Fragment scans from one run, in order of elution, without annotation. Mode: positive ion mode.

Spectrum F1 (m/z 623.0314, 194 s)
++++ (over 70%): 540.0056	623.0319 | +++ (30 to 70%): 477.9891	558.0167 | ++ (10 to 30%): 393.9704	413.9760	415.9731	455.9874	475.9932	541.0084

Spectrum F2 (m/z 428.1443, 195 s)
++++ (over 70%): 216.1225	268.0964 | ++ (10 to 30%): 123.1164	159.0647	269.0969 | + (up to 10%): 114.1291	173.1318	217.1280	234.1140	242.1369

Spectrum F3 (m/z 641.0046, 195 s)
++++ (over 70%): 602.0197 | ++ (10 to 30%): 185.1002	258.0752	372.1775	373.1476	385.1400	407.2044	431.1930	639.3389	641.0045

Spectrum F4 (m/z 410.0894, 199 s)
++++ (over 70%): 178.0506	234.1115	273.0200	360.0519 | +++ (30 to 70%): 270.0201	271.0396 | ++ (10 to 30%): 192.0657	213.0572	274.0224	289.0168

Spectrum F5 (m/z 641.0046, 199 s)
++++ (over 70%): 602.0217 | +++ (30 to 70%): 603.0212 | ++ (10 to 30%): 213.1211	221.0751	234.1117	243.0861	293.1782	323.1494	518.0172	622.0421

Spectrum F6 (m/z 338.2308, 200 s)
++++ (over 70%): 100.1139 | +++ (30 to 70%): 120.0808	175.1191	178.0477	233.1645	234.1117 | ++ (10 to 30%): 185.1019	261.1609	271.1761	288.2011

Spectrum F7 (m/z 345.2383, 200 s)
++++ (over 70%): 114.1290 | ++ (10 to 30%): 120.0815	175.1199	185.1031	233.1638	288.2022 | + (up to 10%): 115.1318	234.1669	261.1586	271.1744

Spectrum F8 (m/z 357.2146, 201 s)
++++ (over 70%): 216.1244 | +++ (30 to 70%): 123.1185	159.0636	202.1076 | ++ (10 to 30%): 99.0432	217.1247	245.1463	316.0356	324.2231 | + (up to 10%): 345.1105

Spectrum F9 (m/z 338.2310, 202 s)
++++ (over 70%): 100.1131 | +++ (30 to 70%): 120.0821	175.1191	233.1655 | ++ (10 to 30%): 185.1042	234.1676	261.1599	271.1767	288.2013 | + (up to 10%): 142.0882

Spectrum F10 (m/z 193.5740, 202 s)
++++ (over 70%): 182.0634 | +++ (30 to 70%): 135.0459 | ++ (10 to 30%): 107.0548	109.0302	111.0951	145.0318	154.0359	164.0545	169.0734	191.0730

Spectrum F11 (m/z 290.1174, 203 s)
++++ (over 70%): 236.0549	242.0522 | +++ (30 to 70%): 233.0466	262.0843	271.0896	290.1168 | ++ (10 to 30%): 234.0516	243.0575 | + (up to 10%): 235.0443	282.0954

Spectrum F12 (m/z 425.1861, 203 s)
++++ (over 70%): 290.1171	299.1226 | +++ (30 to 70%): 425.1853 | ++ (10 to 30%): 262.0846	271.0905 | + (up to 10%): 271.1443	291.1197	300.1259

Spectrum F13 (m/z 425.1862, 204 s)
++++ (over 70%): 290.1180	299.1229 | ++ (10 to 30%): 291.1219	293.1255	425.1840 | + (up to 10%): 233.0480	262.0884	271.0868	271.1438	311.1311

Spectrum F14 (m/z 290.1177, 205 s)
++++ (over 70%): 236.0559 | ++ (10 to 30%): 242.0536	271.0869	290.1183 | + (up to 10%): 233.0460	243.0567	262.0867

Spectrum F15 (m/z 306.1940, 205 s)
++++ (over 70%): 96.0832	266.1176 | +++ (30 to 70%): 132.1033	146.1170	189.0961	190.0523 | ++ (10 to 30%): 100.1142	254.1158	284.1270	291.1129

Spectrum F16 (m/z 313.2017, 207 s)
++++ (over 70%): 100.1133	146.1177 | +++ (30 to 70%): 309.1244 | ++ (10 to 30%): 147.1230	178.1584	188.1435	190.0504	200.1438	254.1177	291.1100

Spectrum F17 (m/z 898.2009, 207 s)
++++ (over 70%): 277.1774 | ++ (10 to 30%): 278.1805	644.0129

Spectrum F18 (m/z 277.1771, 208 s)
++++ (over 70%): 178.0502	277.1768 | +++ (30 to 70%): 166.0520	234.1137 | + (up to 10%): 148.0424	164.0349	192.0645	219.0587	259.1636	269.0706

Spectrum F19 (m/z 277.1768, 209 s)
++++ (over 70%): 277.1762 | +++ (30 to 70%): 166.0508	178.0498	234.1107 | + (up to 10%): 105.0722	159.1136	177.0542	192.0642	202.1055	233.1180

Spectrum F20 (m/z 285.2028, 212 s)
++++ (over 70%): 285.2035 | ++ (10 to 30%): 185.0754 | + (up to 10%): 119.0824	135.0505	140.0947	167.0513	195.0620	234.1005	243.0589	256.1328

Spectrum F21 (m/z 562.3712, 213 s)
++++ (over 70%): 234.1141 | +++ (30 to 70%): 235.1143	562.3746 | ++ (10 to 30%): 100.1161	114.1289	175.1197	178.0511	233.1658	280.1183	285.1991

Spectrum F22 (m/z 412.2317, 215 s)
++++ (over 70%): 221.0825 | +++ (30 to 70%): 203.0717	245.1194	268.0974 | ++ (10 to 30%): 159.0802	175.0743	189.1308	199.1120	217.1214	263.1272

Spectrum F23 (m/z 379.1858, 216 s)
++++ (over 70%): 220.0966 | +++ (30 to 70%): 234.1122 | ++ (10 to 30%): 166.0502	178.0490	221.0991

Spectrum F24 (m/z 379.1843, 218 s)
++++ (over 70%): 220.0979 | +++ (30 to 70%): 178.0487 | ++ (10 to 30%): 166.0479	205.0665	220.0617	221.1009	222.0741	232.0933	234.1124	377.1913

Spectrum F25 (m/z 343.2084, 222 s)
++++ (over 70%): 343.2074 | ++ (10 to 30%): 114.1297	143.0334	266.0785 | + (up to 10%): 97.0314	133.1018	159.1171	187.1149	199.1072	325.1971

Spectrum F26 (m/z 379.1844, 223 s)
++++ (over 70%): 234.1116 | +++ (30 to 70%): 178.0498 | ++ (10 to 30%): 179.0547	192.0662	235.1181 | + (up to 10%): 144.1010	152.0575	156.0821	195.1153	222.0398

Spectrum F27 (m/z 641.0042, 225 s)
++++ (over 70%): 602.0212 | ++ (10 to 30%): 213.1292	294.1769	373.2110	601.9180	603.0176	606.3096	622.0196	640.9971 | + (up to 10%): 299.1154

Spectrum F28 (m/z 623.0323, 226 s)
++++ (over 70%): 540.0065	623.0312 | +++ (30 to 70%): 477.9888	558.0173 | ++ (10 to 30%): 393.9700	413.9777	415.9713	455.9871	475.9936	541.0084

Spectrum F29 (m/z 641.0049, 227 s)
++++ (over 70%): 602.0206 | ++ (10 to 30%): 213.1259	566.3152	603.0115	639.2528	641.0005 | + (up to 10%): 251.1312	319.1230	445.1678	582.0068

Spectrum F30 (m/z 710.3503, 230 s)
++++ (over 70%): 385.1508 | +++ (30 to 70%): 213.1236	220.0993	248.0942 | ++ (10 to 30%): 386.1549	498.2343	499.2380 | + (up to 10%): 221.1013	249.0945	470.2433

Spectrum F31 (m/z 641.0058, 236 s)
++++ (over 70%): 602.0192 | ++ (10 to 30%): 213.1241	255.0637	289.1420	413.1788	601.9752	603.0381	622.0317 | + (up to 10%): 313.1682	623.2696

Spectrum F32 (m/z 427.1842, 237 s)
++++ (over 70%): 234.1119	266.0804 | +++ (30 to 70%): 178.0509 | ++ (10 to 30%): 192.0639	235.1183	267.0844 | + (up to 10%): 166.0531	218.0482	264.0616	268.0943

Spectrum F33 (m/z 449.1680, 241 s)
++++ (over 70%): 336.0844 | ++ (10 to 30%): 129.0726	136.0654	318.0727	337.0843	449.1732 | + (up to 10%): 173.1388	185.1003	237.0218	281.1587

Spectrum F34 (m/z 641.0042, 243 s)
++++ (over 70%): 602.0181 | +++ (30 to 70%): 622.0225 | ++ (10 to 30%): 213.1222	293.1798	363.1682	449.1955	540.0062	546.2162	582.0283	603.0198

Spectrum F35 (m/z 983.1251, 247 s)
++++ (over 70%): 503.0558 | ++ (10 to 30%): 504.0549	505.0490 | + (up to 10%): 499.2934

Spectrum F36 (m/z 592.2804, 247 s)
++++ (over 70%): 114.1283 | +++ (30 to 70%): 115.1328	388.2607 | ++ (10 to 30%): 100.1162	221.0841	562.3839	563.3602 | + (up to 10%): 213.1209	244.1298	389.2597

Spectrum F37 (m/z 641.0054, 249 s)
++++ (over 70%): 602.0204	638.2894 | +++ (30 to 70%): 641.0028 | ++ (10 to 30%): 300.9862	395.0581	414.0493	541.2370	582.0098	603.0286	639.3024

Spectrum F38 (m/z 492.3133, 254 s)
++++ (over 70%): 114.1290 | +++ (30 to 70%): 221.0809 | ++ (10 to 30%): 100.1146	126.0216	388.2556	455.2516 | + (up to 10%): 175.1191	217.1237	245.1194	263.1288

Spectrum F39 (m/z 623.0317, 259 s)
++++ (over 70%): 540.0067	623.0325 | +++ (30 to 70%): 477.9904	558.0167 | ++ (10 to 30%): 393.9716	413.9768	415.9735	455.9870	475.9939	541.0082

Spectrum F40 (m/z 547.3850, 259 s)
++++ (over 70%): 114.1289 | ++ (10 to 30%): 289.1871	402.2731 | + (up to 10%): 104.1059	115.1385	261.1960	290.1899

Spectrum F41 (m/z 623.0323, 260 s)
++++ (over 70%): 540.0056	623.0314 | +++ (30 to 70%): 477.9897	558.0159 | ++ (10 to 30%): 331.9529	393.9705	413.9764	415.9721	455.9881	475.9946

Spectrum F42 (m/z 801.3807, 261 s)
++++ (over 70%): 801.3763 | ++ (10 to 30%): 280.1261	799.4290 | + (up to 10%): 179.0311	281.1275	387.2070	393.1976	397.1431	601.2322	622.0204

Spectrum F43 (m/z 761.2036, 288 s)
++++ (over 70%): 178.0623 | +++ (30 to 70%): 231.0143	251.0688 | ++ (10 to 30%): 179.0672	232.0172	263.0984	388.1211	531.2034	668.2540 | + (up to 10%): 217.1232

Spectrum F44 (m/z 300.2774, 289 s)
++++ (over 70%): 140.1436 | +++ (30 to 70%): 209.1514 | ++ (10 to 30%): 123.1185	213.1632	227.1076	235.1690	237.1019	263.7375	264.2263	275.1980

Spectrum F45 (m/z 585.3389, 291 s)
++++ (over 70%): 216.1226 | ++ (10 to 30%): 123.1159	159.0701	217.1266	324.2163	371.2170 | + (up to 10%): 202.1084	242.1366	558.0212	585.3432

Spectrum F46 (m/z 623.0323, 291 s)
++++ (over 70%): 540.0056	623.0317 | +++ (30 to 70%): 477.9886	558.0161 | ++ (10 to 30%): 393.9697	413.9761	415.9711	455.9872	475.9951	541.0079

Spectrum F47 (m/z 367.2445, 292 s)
++++ (over 70%): 367.2439 | ++ (10 to 30%): 167.0329	207.0963 | + (up to 10%): 109.1040	145.0620	169.0988	187.1491	191.0850	195.1048	281.1545

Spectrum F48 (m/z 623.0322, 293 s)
++++ (over 70%): 540.0063	623.0324 | +++ (30 to 70%): 477.9894	558.0167 | ++ (10 to 30%): 393.9704	413.9772	415.9718	455.9870	475.9931	541.0076

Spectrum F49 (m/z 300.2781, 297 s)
++++ (over 70%): 140.1441 | ++ (10 to 30%): 145.1042	209.1531	235.1653 | + (up to 10%): 109.1054	119.0839	128.1046	130.0891	269.0453	275.2006

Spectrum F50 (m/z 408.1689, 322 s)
++++ (over 70%): 149.0601 | +++ (30 to 70%): 259.0482	315.1111 | ++ (10 to 30%): 121.0292	150.0640	217.0840	287.0787	297.0967 | + (up to 10%): 167.0718	195.1015

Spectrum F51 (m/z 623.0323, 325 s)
++++ (over 70%): 540.0060	623.0317 | +++ (30 to 70%): 477.9881	558.0157 | ++ (10 to 30%): 331.9532	393.9684	413.9764	415.9708	455.9866	475.9936

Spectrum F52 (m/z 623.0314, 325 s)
++++ (over 70%): 540.0058	623.0323 | +++ (30 to 70%): 477.9880	558.0164 | ++ (10 to 30%): 331.9529	393.9697	413.9758	415.9723	455.9882	475.9930

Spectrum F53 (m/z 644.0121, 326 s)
++++ (over 70%): 331.1868 | ++ (10 to 30%): 332.1903	335.2180 | + (up to 10%): 333.1964

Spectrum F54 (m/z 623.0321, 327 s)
++++ (over 70%): 540.0060	623.0326 | +++ (30 to 70%): 477.9882	558.0160 | ++ (10 to 30%): 331.9540	393.9702	413.9762	415.9717	455.9859	475.9940

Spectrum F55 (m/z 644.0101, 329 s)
++++ (over 70%): 335.2183 | ++ (10 to 30%): 318.3000	331.1869	336.2207 | + (up to 10%): 300.2822	319.3026	332.1936	333.1942	335.1675	337.2303

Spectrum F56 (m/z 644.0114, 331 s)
++++ (over 70%): 335.2172 | +++ (30 to 70%): 331.1863 | ++ (10 to 30%): 318.2981	333.2006	336.2221	644.0089 | + (up to 10%): 235.1368	309.1856	319.3003	332.1953

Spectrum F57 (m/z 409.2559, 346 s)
++++ (over 70%): 321.1657 | ++ (10 to 30%): 169.0475	183.0659	225.1182	226.1174	280.1630	322.1718 | + (up to 10%): 156.0416	157.0457	239.1278

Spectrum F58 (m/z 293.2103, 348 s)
++++ (over 70%): 293.2095 | + (up to 10%): 96.0541	106.0782	107.0504	109.1031	115.0576	119.0452	119.0887	125.0241	274.2425

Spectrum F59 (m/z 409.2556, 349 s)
++++ (over 70%): 321.1652 | ++ (10 to 30%): 281.1365	322.1685 | + (up to 10%): 156.0382	169.0423	225.1104	282.1487	293.1739	368.2805	409.2538

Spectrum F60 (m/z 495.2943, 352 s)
++++ (over 70%): 495.2930 | +++ (30 to 70%): 184.0736	313.2677 | ++ (10 to 30%): 236.1484	407.2812 | + (up to 10%): 120.0837	155.0175	325.2749	408.2759	467.2981

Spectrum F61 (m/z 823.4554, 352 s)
++++ (over 70%): 271.1287	370.1956 | +++ (30 to 70%): 455.2487 | ++ (10 to 30%): 142.0862	257.1137	284.1604	342.1948	369.2124	371.2007	456.2536

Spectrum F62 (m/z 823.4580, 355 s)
++++ (over 70%): 257.1125	370.1958 | +++ (30 to 70%): 455.2463 | ++ (10 to 30%): 258.1137	284.1605	342.1996	369.2152	371.1971	456.2512 | + (up to 10%): 128.0712

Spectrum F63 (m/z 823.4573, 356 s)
++++ (over 70%): 257.1141	370.1995 | +++ (30 to 70%): 369.2115	455.2501 | ++ (10 to 30%): 258.1166	284.1607	342.2047	371.2021	456.2587 | + (up to 10%): 128.0701

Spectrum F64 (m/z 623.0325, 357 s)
++++ (over 70%): 540.0062	623.0317 | +++ (30 to 70%): 477.9897	558.0159 | ++ (10 to 30%): 324.2293	393.9689	413.9769	455.9883	475.9928	541.0085

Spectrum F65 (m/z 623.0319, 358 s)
++++ (over 70%): 540.0048	623.0317 | +++ (30 to 70%): 477.9886	558.0169 | ++ (10 to 30%): 331.9537	393.9691	413.9759	415.9721	455.9864	475.9936

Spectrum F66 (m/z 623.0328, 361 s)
++++ (over 70%): 540.0056	623.0322 | +++ (30 to 70%): 477.9885	558.0161 | ++ (10 to 30%): 211.1440	324.2281	393.9704	413.9750	455.9854	475.9920

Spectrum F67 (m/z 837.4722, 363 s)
++++ (over 70%): 271.1284	384.2122 | +++ (30 to 70%): 469.2646 | ++ (10 to 30%): 272.1328	284.1601	369.2120	385.2154	470.2682	485.2611	544.3375

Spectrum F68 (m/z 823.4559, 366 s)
++++ (over 70%): 257.1127	370.1966 | +++ (30 to 70%): 455.2488 | ++ (10 to 30%): 258.1170	284.1636	342.2005	369.2161	371.2018	456.2526 | + (up to 10%): 206.1293

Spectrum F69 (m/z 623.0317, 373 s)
++++ (over 70%): 324.2274	540.0049	623.0312 | +++ (30 to 70%): 211.1439	409.2795	477.9891 | ++ (10 to 30%): 183.1487	393.9692	475.9913	558.0154

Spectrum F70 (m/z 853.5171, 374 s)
++++ (over 70%): 440.2487	612.4064 | +++ (30 to 70%): 355.1968	381.2492	613.4103	653.3607 | ++ (10 to 30%): 296.1966	509.3074	724.4003	809.4534

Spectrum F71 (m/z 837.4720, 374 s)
++++ (over 70%): 271.1288	384.2115 | +++ (30 to 70%): 469.2654 | ++ (10 to 30%): 142.0877	257.1178	272.1318	356.2195	369.2126	385.2140	470.2702

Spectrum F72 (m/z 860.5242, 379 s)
++++ (over 70%): 440.2498	612.4066 | +++ (30 to 70%): 355.1970	381.2490	613.4100	667.3777 | ++ (10 to 30%): 296.1958	441.2522	668.3799	823.4693

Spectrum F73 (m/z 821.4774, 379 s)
++++ (over 70%): 271.1291	384.2121 | +++ (30 to 70%): 469.2651 | ++ (10 to 30%): 142.0864	268.1655	272.1323	353.2187	370.1993	385.2130	470.2699

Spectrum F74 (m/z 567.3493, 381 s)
++++ (over 70%): 270.1442 | ++ (10 to 30%): 101.0730	114.0926	142.0879	242.1501	271.1458	383.2271 | + (up to 10%): 214.1557	341.2179	482.2956

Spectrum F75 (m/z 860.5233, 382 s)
++++ (over 70%): 440.2498	626.4237 | +++ (30 to 70%): 355.1963	381.2484	627.4278	653.3607	809.4544 | ++ (10 to 30%): 296.1960	612.4094	724.4007

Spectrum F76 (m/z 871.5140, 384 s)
++++ (over 70%): 355.1953	440.2480 | +++ (30 to 70%): 381.2509	441.2507	626.4239	634.3860 | ++ (10 to 30%): 256.1308	454.2654	627.4265	648.3988

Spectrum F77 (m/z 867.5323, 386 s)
++++ (over 70%): 440.2490	626.4226	667.3781 | +++ (30 to 70%): 355.1971	381.2483	627.4253 | ++ (10 to 30%): 441.2526	668.3798	738.4168	823.4694

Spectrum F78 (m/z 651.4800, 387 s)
++++ (over 70%): 177.1250	337.2333 | ++ (10 to 30%): 166.0961	195.1356	207.0991	338.2363 | + (up to 10%): 178.1293	195.0981	235.1309	319.2209

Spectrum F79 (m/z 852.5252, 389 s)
++++ (over 70%): 355.1960	440.2487	626.4224 | +++ (30 to 70%): 256.1275	296.1945	381.2477	612.4088	627.4277	653.3613	809.4525

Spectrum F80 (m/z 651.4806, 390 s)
++++ (over 70%): 207.0988 | ++ (10 to 30%): 208.1023	337.2337 | + (up to 10%): 338.2368

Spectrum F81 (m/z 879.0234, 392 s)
++++ (over 70%): 184.0752	440.2504	648.4094 | +++ (30 to 70%): 256.1297	355.2021	454.2707	649.3950	662.4239	667.3733 | ++ (10 to 30%): 823.4764

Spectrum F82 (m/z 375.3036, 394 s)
++++ (over 70%): 249.1647	250.1696 | +++ (30 to 70%): 157.1011	183.1145	209.1326	211.1481	223.1462	235.1482	251.1774	375.3028

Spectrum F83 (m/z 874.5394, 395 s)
++++ (over 70%): 355.1970	454.2665	626.4243 | +++ (30 to 70%): 256.1295	627.4234	681.3919 | ++ (10 to 30%): 296.1968	381.2487	455.2658	682.3957

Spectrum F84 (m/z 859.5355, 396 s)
++++ (over 70%): 440.2486	626.4274 | +++ (30 to 70%): 296.1950	355.1974	381.2495	454.2668	627.4247	667.3788 | ++ (10 to 30%): 256.1264	509.3078

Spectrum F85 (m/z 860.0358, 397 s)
++++ (over 70%): 454.2637	626.4243 | +++ (30 to 70%): 256.1277	355.1968	381.2535	627.4307	667.3700 | ++ (10 to 30%): 296.1950	356.2016	738.4132

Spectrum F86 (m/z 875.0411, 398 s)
++++ (over 70%): 454.2652	626.4263 | +++ (30 to 70%): 256.1299	355.1981	369.2147	381.2486	440.2518	627.4272	640.4374	681.3975

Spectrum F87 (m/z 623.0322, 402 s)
++++ (over 70%): 540.0051	623.0310 | +++ (30 to 70%): 477.9882	558.0157 | ++ (10 to 30%): 331.9519	393.9681	413.9773	415.9710	455.9863	475.9911

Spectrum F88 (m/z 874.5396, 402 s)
++++ (over 70%): 454.2643	626.4239 | +++ (30 to 70%): 369.2128	381.2462	681.3927 | ++ (10 to 30%): 270.1471	455.2679	627.4263	682.3909	837.4863

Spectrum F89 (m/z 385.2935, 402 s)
++++ (over 70%): 385.2912 | + (up to 10%): 103.0557	121.0262	132.0933	133.1009	169.0988	192.1781	254.1556	259.2144	283.3195

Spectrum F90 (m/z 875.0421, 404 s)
++++ (over 70%): 468.2807	483.3033 | +++ (30 to 70%): 270.1452	369.2119	612.4059	626.4254 | ++ (10 to 30%): 381.2469	454.2639	469.2845	627.4259

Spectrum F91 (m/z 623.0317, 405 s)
++++ (over 70%): 540.0057	623.0312 | +++ (30 to 70%): 477.9877	558.0158 | ++ (10 to 30%): 393.9702	413.9765	415.9714	455.9860	475.9928	541.0078

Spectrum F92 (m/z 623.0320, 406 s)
++++ (over 70%): 540.0058	623.0320 | +++ (30 to 70%): 477.9884	558.0172 | ++ (10 to 30%): 393.9696	413.9763	415.9711	455.9879	475.9933	541.0076

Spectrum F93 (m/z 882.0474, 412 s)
++++ (over 70%): 468.2805	626.4191	695.4090 | +++ (30 to 70%): 184.0746	270.1429	369.2138	370.2180	381.2456	469.2842	509.3053

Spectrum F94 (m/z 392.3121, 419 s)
++++ (over 70%): 262.1759 | ++ (10 to 30%): 150.0916	178.1207	192.1348	263.1800 | + (up to 10%): 164.1088	209.1302	221.1696	251.1799	374.3064

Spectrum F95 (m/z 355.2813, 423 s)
++++ (over 70%): 338.3766	355.2815 | +++ (30 to 70%): 296.3312 | ++ (10 to 30%): 297.3329	339.3813 | + (up to 10%): 100.1144

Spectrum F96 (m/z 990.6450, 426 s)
++++ (over 70%): 990.6474 | + (up to 10%): 146.0921	335.1852	389.1885	399.1744	479.2834	481.2942	519.2648	531.2924	744.4924

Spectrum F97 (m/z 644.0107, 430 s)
++++ (over 70%): 247.1289 | ++ (10 to 30%): 195.1023	209.1150	251.1268	317.2054	333.2107	335.2159	519.3254	547.3559	644.0107

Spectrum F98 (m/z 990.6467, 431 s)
++++ (over 70%): 990.6480 | + (up to 10%): 275.1241	501.3432	531.2899	532.2878	538.3466	744.4977	745.4881	745.5369	930.6367

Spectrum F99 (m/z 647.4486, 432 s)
++++ (over 70%): 247.1313 | ++ (10 to 30%): 195.0988	248.1332	251.1232	275.1987	281.1369	335.2193	351.2145	645.4200	647.4459

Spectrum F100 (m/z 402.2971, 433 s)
++++ (over 70%): 120.0820 | +++ (30 to 70%): 402.2951 | ++ (10 to 30%): 166.0874 | + (up to 10%): 103.0564	121.0826	131.0521	140.0676	150.0975	161.1319	188.1495

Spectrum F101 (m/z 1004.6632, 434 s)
++++ (over 70%): 1004.6646 | + (up to 10%): 758.5141	759.5197	944.6432	945.6447

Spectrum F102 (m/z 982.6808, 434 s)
++++ (over 70%): 368.2536	467.3214	524.3428 | +++ (30 to 70%): 340.2596 | ++ (10 to 30%): 255.1695	346.2546	369.2559	468.3256	525.3445	637.4293

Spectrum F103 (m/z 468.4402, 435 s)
++++ (over 70%): 311.2931	368.3505 | +++ (30 to 70%): 468.4383 | ++ (10 to 30%): 102.0939	312.2974	328.3210	369.3531 | + (up to 10%): 184.1684	329.3299	370.3571

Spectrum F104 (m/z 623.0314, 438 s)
++++ (over 70%): 540.0054	623.0323 | +++ (30 to 70%): 477.9884 | ++ (10 to 30%): 393.9686	413.9764	415.9722	455.9864	475.9940	541.0068	558.0159

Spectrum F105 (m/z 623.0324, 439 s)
++++ (over 70%): 540.0059	623.0315 | +++ (30 to 70%): 477.9888	558.0162 | ++ (10 to 30%): 393.9711	413.9758	415.9743	455.9857	475.9918	541.0087

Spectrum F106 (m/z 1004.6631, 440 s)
++++ (over 70%): 1004.6627 | + (up to 10%): 758.5170	759.5211	760.5245	944.6426	945.6378

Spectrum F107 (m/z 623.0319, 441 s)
++++ (over 70%): 540.0057	623.0325 | +++ (30 to 70%): 477.9881	558.0159 | ++ (10 to 30%): 393.9702	413.9768	415.9709	455.9866	475.9935	541.0121

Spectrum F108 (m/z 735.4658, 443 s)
++++ (over 70%): 447.2357 | +++ (30 to 70%): 263.1235	335.1521	423.2377	461.2509	575.3526	607.3447	608.3490	647.3938 | ++ (10 to 30%): 487.2639

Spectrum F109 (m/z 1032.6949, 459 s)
++++ (over 70%): 1032.6953 | + (up to 10%): 293.2081	319.2300	392.3246	758.5209	759.5129	760.5344	944.6581	945.6533	1030.6743

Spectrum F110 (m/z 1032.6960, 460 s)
++++ (over 70%): 1032.6986 | + (up to 10%): 138.0975	165.0887	317.1794	522.3674	592.6903	758.5107	759.5162	1029.6609	1030.6755

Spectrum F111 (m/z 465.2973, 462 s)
++++ (over 70%): 465.2953 | + (up to 10%): 147.1165	151.0759	174.1359	185.1366	223.0576	420.2940	447.2819	463.3001	463.3349

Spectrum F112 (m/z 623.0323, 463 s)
++++ (over 70%): 540.0065	623.0325 | +++ (30 to 70%): 477.9891	558.0175 | ++ (10 to 30%): 393.9702	413.9767	415.9725	455.9875	475.9945	541.0073

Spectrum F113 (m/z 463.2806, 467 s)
++++ (over 70%): 463.2789 | +++ (30 to 70%): 355.2217 | + (up to 10%): 139.0805	158.1059	168.0638	225.0595	335.2221	339.2132	356.2290	447.2941

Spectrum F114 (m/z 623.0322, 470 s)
++++ (over 70%): 540.0068	623.0320 | +++ (30 to 70%): 477.9903	558.0194 | ++ (10 to 30%): 331.9540	393.9702	413.9766	415.9742	455.9886	475.9942

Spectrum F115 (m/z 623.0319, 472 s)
++++ (over 70%): 540.0062	623.0334 | +++ (30 to 70%): 477.9901 | ++ (10 to 30%): 331.9543	393.9698	413.9753	415.9724	455.9877	475.9938	558.0176

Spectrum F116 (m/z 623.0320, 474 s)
++++ (over 70%): 540.0058	623.0328 | +++ (30 to 70%): 477.9901	558.0172 | ++ (10 to 30%): 393.9716	413.9753	415.9711	455.9878	475.9933	541.0089

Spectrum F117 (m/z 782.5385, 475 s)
++++ (over 70%): 201.0373	782.5408 | +++ (30 to 70%): 203.0535	320.2556	390.2962	404.3134	554.3300	583.3670	612.3716 | ++ (10 to 30%): 313.1241

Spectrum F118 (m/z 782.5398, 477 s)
++++ (over 70%): 184.0750 | +++ (30 to 70%): 201.0368	203.0509	782.5366 | ++ (10 to 30%): 202.0406	320.2603	390.3001	404.3099	582.3627	612.3662

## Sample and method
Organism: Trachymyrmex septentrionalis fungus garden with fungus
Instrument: maXis
Study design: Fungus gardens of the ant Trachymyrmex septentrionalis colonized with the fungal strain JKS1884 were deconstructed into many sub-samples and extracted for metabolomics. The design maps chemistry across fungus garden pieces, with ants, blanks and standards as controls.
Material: fungus garden
Extract: dichloromethane-methanol 2:1
Method: C18 reverse phase, ESI positive, maXis Q-TOF
Strain: JKS1884
Data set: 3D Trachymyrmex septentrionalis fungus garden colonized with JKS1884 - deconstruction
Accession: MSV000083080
